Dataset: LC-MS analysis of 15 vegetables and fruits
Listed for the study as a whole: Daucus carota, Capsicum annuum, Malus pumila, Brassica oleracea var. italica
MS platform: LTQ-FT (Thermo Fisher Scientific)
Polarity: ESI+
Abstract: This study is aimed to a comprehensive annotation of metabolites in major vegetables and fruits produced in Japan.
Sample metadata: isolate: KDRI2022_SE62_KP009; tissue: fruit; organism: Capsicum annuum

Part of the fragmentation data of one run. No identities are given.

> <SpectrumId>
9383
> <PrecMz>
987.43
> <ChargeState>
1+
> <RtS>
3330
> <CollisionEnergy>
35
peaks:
- (448.45, 81)
- (490.42, 76)
- (548.44, 70)
- (595.26, 211)
- (613.29, 518)
- (645.14, 75)
- (656.77, 145)
- (864.56, 191)
- (901.52, 71)
- (911.46, 161)
- (936.72, 69)
- (937.45, 238)
- (955.29, 999)
- (969.12, 77)
END

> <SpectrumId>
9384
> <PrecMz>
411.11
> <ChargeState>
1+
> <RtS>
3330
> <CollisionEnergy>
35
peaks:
- (171.08, 122)
- (265.13, 93)
- (310.65, 110)
- (337.24, 99)
- (351.33, 120)
- (357.27, 143)
- (364.95, 118)
- (367.29, 88)
- (370.47, 82)
- (375.17, 166)
- (383.29, 90)
- (387.67, 85)
- (392.56, 343)
- (393.39, 999)
END

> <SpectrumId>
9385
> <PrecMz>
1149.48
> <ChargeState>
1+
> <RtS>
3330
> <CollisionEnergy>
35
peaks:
- (392.04, 331)
- (559.40, 221)
- (613.29, 279)
- (645.48, 184)
- (768.39, 516)
- (775.91, 352)
- (863.90, 308)
- (954.83, 166)
- (959.35, 159)
- (987.37, 999)
- (988.30, 617)
- (1087.65, 385)
- (1117.21, 414)
- (1118.39, 284)
END

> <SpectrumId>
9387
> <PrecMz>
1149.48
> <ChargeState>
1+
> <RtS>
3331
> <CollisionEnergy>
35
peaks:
- (405.31, 193)
- (715.57, 235)
- (757.31, 262)
- (767.34, 717)
- (787.21, 261)
- (809.76, 221)
- (813.84, 999)
- (859.45, 184)
- (987.41, 765)
- (1043.39, 339)
- (1098.98, 499)
- (1116.46, 149)
- (1117.44, 960)
- (1130.31, 290)
END

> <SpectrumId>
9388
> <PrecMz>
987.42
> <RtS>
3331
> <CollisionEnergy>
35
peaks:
- (337.09, 69)
- (449.24, 96)
- (491.24, 49)
- (613.23, 500)
- (645.12, 125)
- (648.89, 29)
- (669.37, 56)
- (683.06, 31)
- (832.15, 174)
- (846.66, 25)
- (864.40, 137)
- (893.26, 44)
- (937.23, 547)
- (955.29, 999)
END

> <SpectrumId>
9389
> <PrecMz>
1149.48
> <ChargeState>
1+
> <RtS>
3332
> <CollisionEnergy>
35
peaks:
- (613.48, 453)
- (645.51, 463)
- (767.53, 400)
- (834.00, 508)
- (919.18, 352)
- (938.80, 551)
- (955.43, 713)
- (978.49, 359)
- (988.24, 799)
- (994.38, 515)
- (995.54, 513)
- (1027.31, 617)
- (1117.80, 470)
- (1118.67, 999)
END

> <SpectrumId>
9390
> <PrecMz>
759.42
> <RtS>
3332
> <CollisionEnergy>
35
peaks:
- (213.31, 228)
- (270.28, 172)
- (393.01, 190)
- (544.70, 180)
- (554.06, 550)
- (594.38, 180)
- (596.61, 679)
- (600.33, 185)
- (613.32, 684)
- (637.53, 225)
- (715.32, 500)
- (723.18, 196)
- (737.37, 228)
- (741.21, 999)
END

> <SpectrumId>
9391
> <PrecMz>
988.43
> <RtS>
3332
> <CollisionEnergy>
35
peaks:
- (582.59, 69)
- (613.16, 320)
- (614.31, 637)
- (645.25, 135)
- (646.41, 120)
- (864.40, 138)
- (865.49, 310)
- (892.63, 75)
- (912.40, 153)
- (937.23, 66)
- (938.25, 357)
- (955.27, 259)
- (956.29, 999)
- (970.41, 127)
END

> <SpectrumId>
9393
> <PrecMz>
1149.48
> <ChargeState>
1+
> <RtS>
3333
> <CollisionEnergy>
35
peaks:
- (404.93, 160)
- (767.77, 374)
- (801.55, 106)
- (864.24, 357)
- (893.30, 67)
- (955.37, 183)
- (958.45, 93)
- (987.28, 999)
- (994.63, 565)
- (1026.56, 293)
- (1043.41, 157)
- (1055.35, 69)
- (1105.79, 547)
- (1117.37, 607)
END

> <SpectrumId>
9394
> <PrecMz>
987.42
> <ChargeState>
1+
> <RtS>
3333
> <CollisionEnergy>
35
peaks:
- (440.16, 79)
- (448.29, 77)
- (459.88, 74)
- (460.50, 79)
- (583.60, 126)
- (613.26, 781)
- (788.41, 88)
- (846.41, 163)
- (864.29, 201)
- (911.50, 120)
- (937.20, 693)
- (955.11, 999)
- (955.71, 192)
- (969.25, 110)
END

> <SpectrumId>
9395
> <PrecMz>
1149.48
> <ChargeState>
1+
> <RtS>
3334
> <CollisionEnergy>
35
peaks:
- (767.53, 425)
- (768.50, 486)
- (802.39, 271)
- (830.44, 276)
- (864.29, 364)
- (865.27, 319)
- (938.37, 359)
- (955.43, 557)
- (956.36, 777)
- (987.30, 876)
- (988.23, 949)
- (994.25, 781)
- (1117.51, 999)
- (1118.39, 712)
END

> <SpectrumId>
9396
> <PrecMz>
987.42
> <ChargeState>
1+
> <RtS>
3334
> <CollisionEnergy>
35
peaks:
- (450.20, 107)
- (595.36, 62)
- (603.53, 56)
- (613.27, 642)
- (614.32, 400)
- (645.20, 143)
- (865.21, 253)
- (920.27, 139)
- (937.78, 395)
- (938.44, 168)
- (955.28, 264)
- (956.22, 999)
- (969.21, 83)
- (970.20, 179)
END
